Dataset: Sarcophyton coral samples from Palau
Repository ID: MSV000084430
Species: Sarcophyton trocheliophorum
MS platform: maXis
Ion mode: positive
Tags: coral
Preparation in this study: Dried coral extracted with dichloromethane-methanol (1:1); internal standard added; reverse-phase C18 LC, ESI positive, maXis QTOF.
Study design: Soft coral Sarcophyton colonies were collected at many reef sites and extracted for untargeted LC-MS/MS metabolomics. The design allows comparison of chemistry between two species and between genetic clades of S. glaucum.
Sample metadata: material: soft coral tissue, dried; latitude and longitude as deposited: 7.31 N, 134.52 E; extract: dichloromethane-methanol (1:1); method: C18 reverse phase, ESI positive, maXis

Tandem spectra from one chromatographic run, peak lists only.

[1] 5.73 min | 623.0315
strong (>30%): 540.005 623.032
medium (5-30%): 289.932 331.944 351.952 393.963 413.971 415.966 455.983 475.990 477.985 541.007 558.015
weak (<5%): 353.947 457.977

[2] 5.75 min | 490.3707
strong (>30%): 104.077 490.371
medium (5-30%): 132.076 313.263 432.250
weak (<5%): 86.068 95.055 97.070 105.078 121.075 133.075 135.053 137.107 147.091 239.221 338.178 341.168 359.182 433.248 461.271 487.340 488.266

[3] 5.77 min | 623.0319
strong (>30%): 540.004 623.032
medium (5-30%): 154.987 234.961 252.972 331.944 351.952 393.964 413.970 415.966 455.983 475.989 477.985 541.007 558.016
weak (<5%): 98.954 289.929 353.948 457.980 559.017

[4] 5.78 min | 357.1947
strong (>30%): 339.185 357.193
medium (5-30%): 81.038 91.024 93.039 95.053 105.041 131.059 133.077 135.091 147.056 149.073 157.080 159.058 159.093 161.073 169.080 175.087 199.130 340.187 341.170 355.180

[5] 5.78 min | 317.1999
strong (>30%): 91.022 93.038 105.041 107.056 119.058 121.074 129.043 131.059 133.075 143.060 145.077 147.056 147.093 149.074 157.078 159.094 161.073 169.079 171.095 173.111 175.090 183.096

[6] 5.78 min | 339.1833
strong (>30%): 109.034 119.058 145.075 307.125 339.183
medium (5-30%): 95.054 105.041 107.056 131.058 133.074 135.091 149.070 157.076 159.094 187.091 197.113 211.128 229.087 234.075 241.079 247.097 249.090

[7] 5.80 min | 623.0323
strong (>30%): 540.005 623.032
medium (5-30%): 154.987 234.960 252.973 331.943 351.952 393.964 413.971 415.966 455.983 457.980 475.990 477.986 541.010 558.015
weak (<5%): 269.923 289.931 478.985

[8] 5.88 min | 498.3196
strong (>30%): 374.295 438.296 498.319
medium (5-30%): 152.045 375.298 434.319 435.323 439.299 440.298
weak (<5%): 124.010 125.017 166.061 184.054 222.131 236.146 277.203 304.214 358.297 363.278 376.307 423.275 483.292

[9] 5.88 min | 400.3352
strong (>30%): 84.996 400.335
medium (5-30%): 86.000 144.077 239.221 341.259 342.264
weak (<5%): 81.036 95.054 105.041 107.056 109.071 119.059 131.060 135.089 143.060 157.080 161.113 211.127 341.205 365.309 383.321

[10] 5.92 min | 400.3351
strong (>30%): 84.996 398.262 400.335
medium (5-30%): 84.926 121.075 129.043 138.027 144.077 145.078 155.014 157.079 159.096 168.995 185.111 211.134 252.174 334.262 339.182 341.196 341.256 358.228 370.233

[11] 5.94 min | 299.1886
strong (>30%): 105.040 107.056 119.058 131.059 133.075 143.061 145.077 147.055 147.093 149.072 157.078 159.094 161.074 163.089 171.095 175.092 189.107
medium (5-30%): 93.038 95.055 135.056 173.075 197.114

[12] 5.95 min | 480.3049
strong (>30%): 306.302 308.284 339.280 340.285
medium (5-30%): 109.036 109.071 119.057 132.075 133.075 147.095 173.112 192.042 195.103 265.237 307.309 324.315 336.314 359.177 363.170 388.274 420.287 478.259

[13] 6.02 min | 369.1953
strong (>30%): 369.196
medium (5-30%): 81.039 91.024 105.039 107.057 119.058 131.059 142.977 143.059 145.074 147.091 159.093 173.109 183.093 199.137 205.071 283.250 289.136 296.320 307.150 326.331 352.313

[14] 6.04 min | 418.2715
strong (>30%): 354.267 418.268
medium (5-30%): 150.065 218.133 219.139 286.204 355.271
weak (<5%): 93.038 107.057 119.058 124.049 131.060 136.048 155.985 171.010 176.085 190.104 198.039 203.088 356.274 387.091 403.246

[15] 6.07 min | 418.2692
strong (>30%): 354.268 418.269
medium (5-30%): 150.065 218.134 286.200 355.272
weak (<5%): 105.040 119.058 136.048 155.988 164.085 171.010 173.111 177.069 198.037 212.052 219.141 220.145 287.200 356.272 403.241 404.242

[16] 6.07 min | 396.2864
strong (>30%): 108.018 208.152 332.286
medium (5-30%): 81.036 95.054 107.058 109.071 112.047 121.074 123.091 135.092 157.082 169.082 173.113 182.132 191.088 196.150 250.202 264.220 265.220 276.219 333.285

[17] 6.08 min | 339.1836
strong (>30%): 95.018 105.042 109.039 109.073 119.061 131.060 133.074 145.074 147.092 149.074 157.077 159.099 175.090 197.116 324.315 339.186
medium (5-30%): 117.044 121.074 135.057 185.114 214.124 337.160

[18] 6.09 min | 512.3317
strong (>30%): 88.007 98.954 106.020 154.987 172.999 327.315
medium (5-30%): 71.050 75.010 85.069 113.106 167.983 185.995 328.318 402.255 407.286 425.298 426.299
weak (<5%): 99.086 111.087 127.121 141.139 403.259

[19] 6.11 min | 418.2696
strong (>30%): 105.040 154.045 354.267 418.271
medium (5-30%): 97.035 107.057 119.057 121.074 133.075 145.078 147.056 155.047 156.045 157.075 173.110 177.069 183.097 214.105 218.133 252.122 254.136 280.156

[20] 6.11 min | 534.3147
strong (>30%): 447.280 500.296 534.315
medium (5-30%): 120.938 176.971 189.966 194.984 207.979 222.980 266.023 367.309 429.266 448.285 501.298 531.384 532.390
weak (<5%): 161.970 353.294 368.314 449.286 457.263 463.245

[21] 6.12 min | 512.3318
strong (>30%): 88.007 98.954 154.987 173.000 327.315 425.296
medium (5-30%): 71.050 75.009 83.053 85.068 106.021 116.966 185.995 292.286 306.305 324.317 338.295 402.254 404.282 407.284 426.296 478.326

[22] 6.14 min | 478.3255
strong (>30%): 96.049 306.304 324.316 404.286 478.325
medium (5-30%): 114.063 194.038 250.069 268.080 307.309 325.318 326.326 364.160 405.288 460.312 461.314 475.287 476.297
weak (<5%): 95.055 98.954 107.057 378.211

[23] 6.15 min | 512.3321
strong (>30%): 88.008 98.954 106.021 154.987 172.999 324.315 425.298 479.350
medium (5-30%): 75.009 85.068 107.056 182.037 185.995 306.304 327.317 338.296 407.286 470.349 479.856 481.321 507.329 512.333

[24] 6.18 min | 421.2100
strong (>30%): 140.082
medium (5-30%): 83.016 105.038 111.992 141.084 154.046 166.102 200.055 222.132 384.243 419.278 421.214
weak (<5%): 96.058 107.056 119.057 133.076 147.057 177.068 223.135 265.096 418.267 419.186

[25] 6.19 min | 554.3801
strong (>30%): 104.077 240.084 258.096 520.374
medium (5-30%): 86.064 124.973 181.005 184.053 259.098 521.376
weak (<5%): 105.081 166.039 182.010 185.055 199.017 224.086 241.089 286.095 326.127 522.383 551.354 554.377

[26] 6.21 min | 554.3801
strong (>30%): 104.077 184.054 224.087 240.085 258.096 520.374
medium (5-30%): 86.064 124.972 145.075 165.007 181.005 225.092 259.100 521.378
weak (<5%): 105.039 166.038 182.009 209.006 312.111 326.123 397.345 551.348

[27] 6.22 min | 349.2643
strong (>30%): 179.122
medium (5-30%): 109.036 123.053 180.126 293.198 349.264
weak (<5%): 95.055 98.944 105.041 107.056 109.072 119.058 124.059 133.076 135.055 145.076 147.094 151.087 159.093 193.140 294.201 331.254

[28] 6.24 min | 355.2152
strong (>30%): 355.215
medium (5-30%): 353.200
weak (<5%): 68.997 81.037 91.023 105.041 107.059 109.034 110.003 119.058 121.073 131.060 133.074 143.064 157.080 160.100 161.109 177.104 215.123 310.300 310.334 339.181

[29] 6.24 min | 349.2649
strong (>30%): 123.053 179.122 293.199 349.264
medium (5-30%): 95.054 107.056 109.036 119.058 124.056 133.074 135.055 135.090 137.071 145.077 147.093 151.088 159.094 180.127 275.188 294.202 331.252
weak (<5%): 307.216

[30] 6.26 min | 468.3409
strong (>30%): 98.954 154.987 172.999 294.302 327.314 425.297
medium (5-30%): 75.010 85.069 97.070 105.042 123.987 127.120 142.001 295.306 312.316 328.319 420.282 426.300 463.246 465.269 466.313 468.338

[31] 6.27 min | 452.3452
strong (>30%): 376.290 432.318
medium (5-30%): 126.006 164.025 165.009 182.038 280.286 377.293 433.323 434.334
weak (<5%): 96.974 107.991 108.977 109.071 119.993 134.995 136.974 146.996 153.007 358.278 414.307 435.338

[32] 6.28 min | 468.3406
strong (>30%): 294.303
medium (5-30%): 154.987 295.307 312.315 313.318 392.285 448.314 466.325
weak (<5%): 84.048 98.954 142.001 296.309 393.289 449.316

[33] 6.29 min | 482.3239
strong (>30%): 354.328 355.331 358.299 422.300 482.324
medium (5-30%): 168.046 336.318 337.320 356.334 359.304 418.323 419.328 423.304 424.302
weak (<5%): 136.048 150.065 169.049 206.131 220.149 338.320 360.315 376.311

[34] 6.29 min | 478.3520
strong (>30%): 336.317 354.328
medium (5-30%): 168.047 337.320 355.331 422.301
weak (<5%): 356.335 358.299 418.323 478.352

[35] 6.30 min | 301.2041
strong (>30%): 105.040 107.056 119.058 121.074 133.075 143.061 145.077 149.072 157.078 159.094 161.073 163.089 175.090 189.107
medium (5-30%): 91.023 93.038 109.035 131.059 135.055 147.056 147.092 171.096

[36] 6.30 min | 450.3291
strong (>30%): 432.319 433.323
medium (5-30%): 108.975 126.005 136.975 164.025 165.009 182.037 280.286 324.316 376.291 377.291 434.333
weak (<5%): 96.974 105.040 119.994 146.997 179.085 294.305 358.283 408.278 424.274

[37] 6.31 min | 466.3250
strong (>30%): 294.303
medium (5-30%): 154.987 295.307 312.315 313.319 392.285 448.313 466.324
weak (<5%): 84.048 98.954 142.001 296.310 393.290 449.314 464.233

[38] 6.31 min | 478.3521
strong (>30%): 336.316 354.328
medium (5-30%): 168.047 337.320 355.332
weak (<5%): 356.334

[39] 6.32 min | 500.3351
strong (>30%): 376.310 500.334
medium (5-30%): 146.984 377.315 425.287 426.294 427.299
weak (<5%): 104.078 135.056 138.034 147.092 152.045 159.096 163.091 166.063 306.226 360.314 371.224 497.316 497.354 498.326 498.353

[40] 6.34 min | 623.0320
strong (>30%): 325.204 540.004 623.032
medium (5-30%): 331.944 351.952 393.964 413.971 415.967 455.982 475.990 477.986 541.005 558.015
weak (<5%): 289.931 326.207 353.947 395.960 457.980 478.985

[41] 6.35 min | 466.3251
strong (>30%): 294.303 312.314
medium (5-30%): 154.988 295.307 313.317 392.287 448.314 463.235 464.233 466.324
weak (<5%): 104.076 105.038 121.071 133.078 145.078 157.078 288.180 296.311 315.158 333.165 393.286 449.313

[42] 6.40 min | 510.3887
strong (>30%): 104.077 184.053 510.389
medium (5-30%): 86.064 105.080 124.973
weak (<5%): 98.954 102.061 166.042 181.004 185.057 492.377 508.372

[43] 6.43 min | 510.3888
strong (>30%): 104.077 184.053 510.390
medium (5-30%): 86.064 124.973 185.056
weak (<5%): 87.068 98.953 105.040 105.081 121.075 135.094 159.096 166.039 181.005 186.059 240.086 492.381 507.305 508.372

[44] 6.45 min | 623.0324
strong (>30%): 323.188 325.203 540.004 623.032
medium (5-30%): 324.191 326.207 341.199 393.963 413.972 455.983 475.990 477.985 558.015
weak (<5%): 289.932 331.945 342.202 343.215 351.951 353.945 415.967 457.978 541.007

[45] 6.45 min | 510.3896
strong (>30%): 104.077 184.053 510.388
medium (5-30%): 86.064 105.082 124.973 185.056 215.125 508.369
weak (<5%): 105.040 119.058 157.079 165.070 166.041 175.125 240.082 283.189 307.110 323.183 339.152 357.165 375.175

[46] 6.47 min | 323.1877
strong (>30%): 323.188
weak (<5%): 81.038 82.041 95.057 109.073 119.059 121.075 131.059 145.078 153.065 157.079 159.096 171.096 173.078 180.092 185.032 187.123 189.116 194.005 209.024 285.206 321.126

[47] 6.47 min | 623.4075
strong (>30%): 323.188
medium (5-30%): 324.191 325.203 341.200 540.004
weak (<5%): 326.207 331.945 342.203 393.964 413.971 415.966 455.983 475.990 477.986 541.006 558.016

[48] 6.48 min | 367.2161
strong (>30%): 323.187 324.190 325.202 367.216
medium (5-30%): 81.036 105.041 119.057 131.060 133.074 145.077 148.988 159.093 215.122 307.189 326.206 341.199 342.203 343.208
weak (<5%): 147.091 163.089 171.096 187.130

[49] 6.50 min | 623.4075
strong (>30%): 323.188 325.203 477.985 540.004
medium (5-30%): 289.931 324.191 326.206 331.944 341.199 351.952 393.964 413.971 415.968 455.983 475.989 541.007 558.015
weak (<5%): 342.203 353.947 457.979

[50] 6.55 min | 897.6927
strong (>30%): 317.294
medium (5-30%): 75.009 93.023 299.283 318.298 395.309
weak (<5%): 85.069 99.086 113.104 127.122 133.024 141.139 155.156 169.174 211.043 225.241 229.054 247.067 300.284 319.301 396.310 471.326

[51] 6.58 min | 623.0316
strong (>30%): 540.003 623.032
medium (5-30%): 331.943 393.963 413.972 415.967 455.983 457.979 475.989 477.985 541.006 558.016
weak (<5%): 289.931 323.187 351.951 478.987

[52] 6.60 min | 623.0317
strong (>30%): 540.004 623.032
medium (5-30%): 323.187 331.945 351.950 393.964 413.972 415.967 455.983 475.988 477.985 541.008 558.016
weak (<5%): 289.931 353.946 457.978

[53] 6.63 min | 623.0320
strong (>30%): 540.004 623.032
medium (5-30%): 323.189 331.944 351.951 393.964 413.970 415.966 455.984 457.979 475.990 477.986 541.008 558.016
weak (<5%): 289.932 373.956 478.986

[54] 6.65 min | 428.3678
strong (>30%): 84.996 428.368
medium (5-30%): 144.077 267.254 369.291
weak (<5%): 71.050 85.068 86.000 95.054 109.072 111.088 129.053 145.080 268.258 285.265 311.284 370.297

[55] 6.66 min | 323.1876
strong (>30%): 323.187
medium (5-30%): 81.040 107.055 109.037 119.059 133.076 145.067 147.086 149.070 149.110 161.110 165.050 173.070 175.091 175.126 188.079 193.067 201.109 215.120 235.110 304.112 321.232

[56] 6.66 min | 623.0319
strong (>30%): 540.004 623.032
medium (5-30%): 323.187 331.943 393.965 413.971 415.965 455.982 475.990 477.986 541.006 558.015
weak (<5%): 289.930 351.951 395.958 457.978 478.986

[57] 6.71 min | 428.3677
strong (>30%): 84.996 428.367
medium (5-30%): 144.077 267.254 369.291
weak (<5%): 85.068 85.998 87.000 95.056 97.069 98.953 109.073 137.105 145.078 147.094 157.080 159.093 162.092 285.264 367.179 370.295 371.298

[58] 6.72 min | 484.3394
strong (>30%): 360.315 484.339
medium (5-30%): 146.984 361.318 409.293 410.300
weak (<5%): 119.059 121.076 136.049 150.065 164.083 178.100 206.136 220.151 234.163 338.331 362.319 411.298 440.287 466.324 481.318 482.405

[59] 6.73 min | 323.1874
strong (>30%): 175.089 323.189
medium (5-30%): 93.037 105.040 109.070 119.058 120.060 131.060 147.055 149.073 157.079 159.095 161.072 170.062 176.096 179.068 188.075 193.032 197.079 215.124 303.216 320.681

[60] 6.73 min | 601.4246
strong (>30%): 175.090 283.193 301.204
medium (5-30%): 107.056 121.074 135.055 149.072 159.094 161.073 163.089 176.094 177.107 189.108 284.197 302.208 601.426
weak (<5%): 173.074 201.108 205.103 227.125 255.195 265.182

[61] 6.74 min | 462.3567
strong (>30%): 338.332
medium (5-30%): 168.047 339.335
weak (<5%): 150.034 340.339 341.170

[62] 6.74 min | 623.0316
strong (>30%): 323.188 540.004 623.032
medium (5-30%): 324.191 325.202 331.943 351.951 393.964 413.972 415.966 455.982 475.990 477.986 541.006 558.015
weak (<5%): 269.924 289.931 457.979

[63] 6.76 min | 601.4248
strong (>30%): 175.090 283.193 301.205
medium (5-30%): 107.056 121.073 135.055 149.072 159.093 161.073 163.089 173.075 176.094 177.106 189.108 255.195 284.196 302.207 601.422
weak (<5%): 95.054 173.111 187.091 201.107
